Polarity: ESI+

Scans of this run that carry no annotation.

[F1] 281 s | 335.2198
mz_values = np.array([89.0556, 107.0869, 109.1026, 119.0824, 121.1007, 137.0936, 139.0782, 157.0201, 159.0795, 161.0594, 165.0435, 169.0511, 190.0733, 201.1105, 207.1002, 209.1492, 225.0723, 242.2458, 244.9362, 255.1739, 261.1186, 261.1761, 268.0467, 277.0960, 280.2453, 281.2347, 282.1442, 286.2708, 293.0775, 296.1168, 316.1988, 317.2116, 321.8353, 333.1705, 333.2044, 335.2177])
intensity_values = np.array([2, 4, 2, 2, 4, 5, 2, 3, 3, 5, 3, 3, 3, 4, 2, 2, 3, 3, 2, 3, 2, 2, 3, 2, 3, 2, 2, 4, 2, 3, 4, 4, 2, 14, 64, 100])

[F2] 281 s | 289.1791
mz_values = np.array([83.0845, 95.0838, 99.0799, 101.0578, 111.0833, 111.1277, 120.1021, 121.1003, 125.0220, 128.9689, 132.9669, 137.0954, 137.1092, 144.0585, 153.0893, 161.0670, 172.9930, 179.1250, 185.1502, 189.1655, 191.1693, 194.0610, 200.0457, 203.1223, 213.1243, 220.1683, 223.0688, 229.1329, 235.2087, 242.2473, 244.2634, 246.0100, 252.2100, 269.1631, 272.1697, 279.1447])
intensity_values = np.array([38, 50, 44, 41, 41, 52, 100, 67, 42, 39, 44, 47, 53, 44, 73, 44, 41, 59, 42, 44, 39, 58, 47, 53, 41, 42, 41, 38, 68, 52, 39, 50, 48, 44, 62, 68])

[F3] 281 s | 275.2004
mz_values = np.array([79.0512, 81.0723, 88.0767, 105.0696, 106.0848, 107.0825, 113.9631, 119.0851, 124.0404, 133.0993, 135.0787, 147.1163, 149.0948, 154.1449, 159.1351, 163.1140, 169.1210, 170.9954, 175.1150, 177.1199, 185.0748, 187.1436, 188.1178, 195.1230, 212.2335, 217.1597, 221.1529, 223.0893, 239.1916, 255.2391, 256.1102, 256.2636, 257.1872, 258.1218, 273.1555, 275.2022])
intensity_values = np.array([6, 9, 11, 16, 18, 14, 7, 11, 9, 11, 12, 7, 19, 9, 10, 9, 7, 7, 10, 6, 6, 12, 6, 6, 8, 8, 7, 11, 7, 7, 6, 9, 15, 7, 9, 100])

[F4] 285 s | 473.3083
mz_values = np.array([95.0833, 99.0410, 111.0802, 121.0997, 132.0799, 138.0904, 144.9946, 163.1133, 171.1370, 178.1336, 184.1001, 185.0784, 199.1373, 205.0166, 209.0799, 231.8941, 265.0498, 267.0403, 276.1281, 290.2015, 297.0314, 301.2112, 310.1897, 323.1523, 348.1415, 359.2008, 381.1519, 388.1230, 435.2177, 453.0092, 453.3352, 455.2932, 467.9025, 471.2734, 471.3174, 473.3083])
intensity_values = np.array([23, 10, 16, 9, 8, 11, 9, 9, 24, 10, 9, 11, 13, 16, 10, 8, 11, 11, 10, 11, 10, 8, 10, 12, 17, 13, 20, 11, 10, 10, 10, 9, 9, 14, 22, 100])

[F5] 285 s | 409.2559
mz_values = np.array([89.0602, 121.0387, 131.0850, 133.0883, 161.1353, 171.1398, 189.1042, 208.1722, 215.0307, 218.1550, 227.0408, 238.1508, 243.0279, 293.0979, 317.2095, 331.1484, 332.6673, 333.1737, 347.1323, 348.1388, 349.1452, 351.1614, 364.1304, 365.2372, 366.1436, 367.1396, 383.1550, 384.1498, 385.1881, 386.1753, 389.2349, 390.2432, 407.2076, 407.2563, 407.3268, 409.2574])
intensity_values = np.array([2, 2, 2, 1, 2, 7, 2, 2, 2, 2, 2, 2, 3, 2, 2, 2, 2, 2, 2, 4, 2, 4, 2, 2, 3, 2, 2, 2, 2, 2, 2, 2, 2, 10, 2, 100])

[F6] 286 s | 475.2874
mz_values = np.array([79.0474, 107.9826, 109.0572, 111.0443, 125.0994, 133.0891, 139.1091, 143.1029, 171.1349, 215.1315, 216.1346, 241.0502, 251.1436, 253.1505, 264.0707, 275.2050, 301.0724, 304.2241, 316.2800, 321.2377, 322.1448, 335.1966, 365.1393, 376.1863, 385.2020, 440.1622, 457.2767, 459.7304, 470.4351, 470.7348, 472.2421, 472.2816, 473.2514, 473.3062, 473.3448, 475.2889])
intensity_values = np.array([2, 2, 2, 2, 2, 2, 2, 3, 2, 3, 2, 2, 3, 2, 2, 2, 3, 2, 2, 2, 2, 2, 4, 2, 2, 2, 2, 3, 2, 2, 3, 2, 5, 14, 4, 100])

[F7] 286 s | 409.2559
mz_values = np.array([99.0773, 109.1019, 121.0415, 123.1007, 126.0579, 133.0993, 149.9789, 151.0711, 155.1062, 161.0962, 163.0092, 167.0762, 177.1148, 179.1069, 186.0040, 229.1598, 236.0942, 259.0908, 287.0042, 289.2386, 310.1158, 331.2759, 347.1293, 348.1280, 349.1502, 350.1422, 351.1830, 366.1464, 367.1590, 368.1513, 383.1987, 384.1559, 389.2437, 389.2814, 407.2574, 409.2555])
intensity_values = np.array([2, 2, 2, 2, 2, 2, 2, 2, 2, 2, 2, 2, 2, 2, 2, 2, 2, 2, 2, 2, 3, 2, 6, 8, 2, 2, 2, 11, 5, 2, 2, 3, 2, 2, 11, 100])

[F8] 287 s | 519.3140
mz_values = np.array([89.0604, 133.0859, 151.1154, 171.1364, 173.1182, 189.1156, 199.1375, 215.1280, 229.1188, 261.0962, 293.1773, 299.1037, 300.0410, 306.2335, 323.2208, 325.2066, 363.6797, 365.1593, 367.1862, 397.1202, 401.9099, 403.2488, 427.3001, 455.2263, 461.5640, 501.2813, 501.3411, 502.3169, 509.2660, 516.2852, 516.3685, 517.2170, 517.2856, 517.3333, 517.7794, 519.3149])
intensity_values = np.array([3, 2, 3, 4, 2, 4, 2, 3, 3, 2, 2, 2, 2, 2, 2, 2, 2, 3, 3, 2, 2, 3, 3, 2, 2, 2, 2, 3, 2, 2, 2, 2, 13, 17, 7, 100])

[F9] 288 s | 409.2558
mz_values = np.array([89.0605, 107.0959, 134.9657, 136.9773, 143.0440, 187.9490, 189.0802, 205.1241, 214.1435, 215.1320, 219.0231, 257.0502, 259.0442, 261.0394, 279.0136, 280.1102, 285.0976, 292.1718, 313.0716, 336.7708, 342.1914, 347.1209, 348.1380, 349.1526, 351.1612, 365.1457, 366.1481, 367.1435, 367.2067, 384.1629, 389.2304, 407.1660, 407.2006, 407.2503, 407.3223, 409.2571])
intensity_values = np.array([7, 9, 8, 8, 7, 9, 7, 8, 8, 7, 9, 9, 7, 11, 8, 7, 13, 9, 13, 8, 7, 9, 18, 9, 8, 8, 14, 12, 8, 7, 14, 7, 8, 20, 16, 100])

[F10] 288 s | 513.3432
mz_values = np.array([85.0272, 89.0580, 97.1022, 107.0915, 146.1004, 147.1192, 149.1398, 151.1112, 160.9619, 171.1379, 177.1135, 245.0563, 249.1183, 264.2125, 286.2733, 293.1788, 320.1066, 347.2360, 349.1700, 355.2178, 355.2737, 377.2264, 386.1445, 399.1423, 413.0835, 415.2866, 493.3604, 497.2653, 504.2669, 510.3065, 510.4025, 510.7981, 511.2967, 511.3367, 511.4039, 513.3403])
intensity_values = np.array([6, 8, 7, 5, 6, 7, 7, 7, 5, 20, 6, 6, 11, 7, 7, 7, 5, 6, 7, 6, 6, 6, 6, 6, 6, 7, 6, 7, 7, 10, 18, 7, 13, 14, 15, 100])

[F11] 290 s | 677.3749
mz_values = np.array([89.0594, 139.1093, 146.9746, 163.1134, 199.1308, 215.1280, 243.0341, 251.0711, 259.0658, 261.0427, 267.0896, 271.0647, 273.0768, 293.0662, 335.2207, 347.1345, 349.1466, 350.1474, 351.1826, 365.1418, 365.1879, 367.1606, 368.1656, 369.1442, 369.1911, 381.1902, 574.8074, 639.3707, 641.3583, 669.3305, 669.8395, 674.3563, 674.8618, 675.2889, 675.3686, 675.4154])
intensity_values = np.array([11, 7, 7, 7, 12, 7, 10, 7, 13, 8, 8, 12, 12, 10, 17, 24, 100, 18, 15, 48, 10, 97, 28, 10, 9, 8, 8, 10, 8, 8, 7, 18, 11, 8, 20, 11])

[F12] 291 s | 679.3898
mz_values = np.array([83.0801, 87.0446, 169.1256, 199.1337, 215.1266, 229.0644, 249.0836, 249.1442, 259.0650, 267.0660, 333.1783, 335.1277, 335.2168, 340.2742, 347.1281, 349.1463, 349.1898, 350.1188, 350.1505, 365.1415, 365.2384, 366.1478, 367.1558, 367.2402, 368.1591, 369.2034, 385.1898, 405.1542, 465.1954, 627.7923, 655.3734, 661.3754, 676.3848, 676.8826, 677.3882, 677.8837])
intensity_values = np.array([6, 12, 8, 19, 12, 7, 7, 7, 6, 9, 10, 6, 20, 6, 16, 28, 6, 6, 27, 31, 7, 11, 100, 6, 19, 7, 8, 8, 6, 8, 8, 7, 18, 14, 52, 13])
